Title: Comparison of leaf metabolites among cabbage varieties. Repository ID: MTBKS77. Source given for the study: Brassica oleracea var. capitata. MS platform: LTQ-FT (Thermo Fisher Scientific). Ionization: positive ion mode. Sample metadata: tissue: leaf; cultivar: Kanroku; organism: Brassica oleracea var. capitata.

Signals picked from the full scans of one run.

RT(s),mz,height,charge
451,469.353,1.2e4,-
454,249.206,2.6e4,-
454,610.273,1.7e4,-
454,473.071,1.6e4,-
454,539.613,1.6e4,-
454,1101.619,1.2e4,-
454,224.185,1.2e4,-
454,369.010,6.2e3,-
456,376.042,2.6e4,-
456,150.058,1.4e4,-
456,539.602,1.1e4,-
458,625.275,1.8e4,-
458,539.620,1.6e4,-
458,359.752,1.4e4,-
458,359.742,1.3e4,-
460,380.022,1.6e4,-
460,269.814,1.3e4,-
460,610.295,1.1e4,-
462,818.412,1.6e4,-
462,391.283,1.1e4,-
462,308.000,1.0e4,-
464,810.398,4.6e4,1
464,325.112,1.3e4,-
464,397.055,8.5e3,-
467,210.060,1.8e4,-
467,147.076,1.2e4,-
467,269.809,9.9e3,-
467,641.269,9.3e3,-
469,540.946,2.6e4,-
469,223.525,7.8e3,-
471,409.019,1.5e4,-
471,215.849,1.1e4,-
473,236.184,2.9e4,-
473,427.017,1.8e4,-
473,207.159,8.7e3,-
477,230.990,1.4e4,-
477,391.283,1.1e4,-
478,210.060,4.4e4,-
478,249.206,2.6e4,-
478,360.150,2.4e4,-
478,437.972,2.1e4,-
478,324.206,1.1e4,-
478,1102.623,8.5e3,-
478,195.087,8.2e3,-
481,224.185,1.4e4,-
483,235.182,2.3e4,-
483,438.980,1.7e4,-
487,402.087,1.7e4,-
487,619.043,9.7e3,-
489,437.972,2.4e4,-
489,329.006,1.3e4,-
489,811.902,7.0e3,-
493,409.019,3.8e4,-
493,230.990,1.9e4,-
493,402.087,1.8e4,-
493,310.113,1.1e4,-
493,818.913,1.0e4,-
496,378.039,2.7e4,-
496,906.428,1.4e4,2
496,351.013,9.8e3,-
496,424.039,7.1e3,-
498,438.980,1.9e4,-
498,551.852,1.0e4,-
498,223.520,5.3e3,-
499,308.091,1.9e4,-
499,907.430,6.9e3,-
501,159.111,7.6e3,-
507,441.066,1.4e4,-
510,308.091,1.8e4,-
510,539.620,1.3e4,-
512,469.352,1.1e4,-
514,159.113,3.0e4,-
514,441.066,1.3e4,-
514,1218.772,8.2e3,-
516,143.118,5.1e3,-
518,159.113,2.2e4,-
520,236.184,3.0e4,-
520,223.526,7.7e3,-
523,379.038,4.0e4,-
523,391.284,1.2e4,-
523,195.087,1.1e4,-
523,1139.650,9.1e3,-
523,269.811,8.6e3,-
525,324.206,8.3e3,-
525,810.453,5.7e3,-
527,381.035,1.4e4,-
527,359.744,1.0e4,-
527,359.752,9.2e3,-
529,551.852,1.6e4,-
529,224.185,1.2e4,-
529,308.085,5.0e3,-
531,610.210,1.2e4,-
533,308.091,3.3e4,-
536,469.353,2.1e4,-
536,641.270,9.8e3,-
536,377.068,9.0e3,-
536,380.036,7.8e3,-
536,207.159,7.7e3,-
540,610.273,1.3e4,-
540,269.812,9.1e3,-
540,812.418,8.1e3,-
540,218.066,6.9e3,-
542,540.612,3.2e4,-
542,811.918,2.3e4,-
544,210.061,2.0e4,-
544,235.183,1.9e4,-
544,359.748,1.2e4,-
544,195.088,1.0e4,-
544,224.185,8.5e3,-
544,1118.765,7.5e3,-
544,267.236,7.0e3,-
544,811.877,5.7e3,-
546,539.610,8.8e3,-
546,541.280,8.7e3,-
546,294.264,7.5e3,-
546,610.305,6.9e3,-
549,381.035,1.5e4,-
549,1118.645,1.1e4,-
549,309.997,9.7e3,-
549,223.526,6.7e3,-
551,249.206,2.3e4,-
551,249.202,5.8e3,-
553,1123.677,1.6e4,1
553,613.211,5.4e3,-
555,611.265,8.2e3,-
557,1119.647,8.5e3,-
557,207.159,5.1e3,-
559,171.076,1.7e4,-
559,381.035,1.5e4,-
559,1104.704,8.0e3,-
559,380.041,6.6e3,-
559,811.902,5.4e3,-
562,324.207,1.1e4,-
564,382.029,1.4e4,-
567,224.185,1.1e4,-
567,811.439,6.0e3,-
569,470.356,1.4e4,-
576,1146.752,1.6e4,-
576,539.627,1.1e4,-
576,1139.650,9.8e3,-
576,551.851,9.3e3,-
578,469.353,3.3e4,-
578,818.412,1.3e4,-
578,381.035,1.3e4,-
578,612.288,5.4e3,-
580,612.208,1.9e4,-
580,269.811,9.3e3,-
582,382.029,1.2e4,-
582,551.331,4.5e3,-
584,470.357,1.4e4,-
584,198.185,1.1e4,-
584,1140.653,7.1e3,-
586,1147.756,1.1e4,-
586,611.263,5.0e3,-
589,539.621,1.0e4,-
591,359.751,8.4e3,-
591,268.061,6.7e3,-
593,381.035,1.5e4,-
595,195.087,9.3e3,-
597,753.065,8.9e3,-
599,224.185,1.1e4,-
599,810.453,6.1e3,-
599,380.039,5.1e3,-
606,171.076,1.2e4,-
606,1119.649,6.5e3,-
606,377.046,4.8e3,-
609,437.971,4.5e4,-
609,249.206,1.7e4,-
609,391.284,1.1e4,-
613,376.042,2.5e4,-
613,631.007,1.9e4,-
613,234.061,1.8e4,-
613,402.084,1.5e4,-
613,382.029,1.3e4,-
613,599.057,1.2e4,-
613,619.056,1.1e4,-
613,402.077,9.4e3,-
613,308.000,8.8e3,-
613,379.029,7.1e3,-
615,210.060,3.3e4,-
615,210.058,3.0e4,-
615,601.046,2.1e4,-
615,409.015,1.9e4,-
615,906.428,1.8e4,1
615,1101.736,8.4e3,-
615,210.063,5.1e3,-
617,322.076,9.5e3,-
619,234.061,1.4e4,-
619,324.207,1.4e4,-
621,906.929,2.0e4,-
621,281.008,7.1e3,-
621,640.286,5.1e3,-
622,391.284,1.1e4,-
622,609.234,5.3e3,-
624,551.351,2.3e4,-
624,198.185,9.8e3,-
626,236.184,2.9e4,-
626,469.352,2.3e4,-
626,249.206,1.8e4,-
626,195.087,9.7e3,-
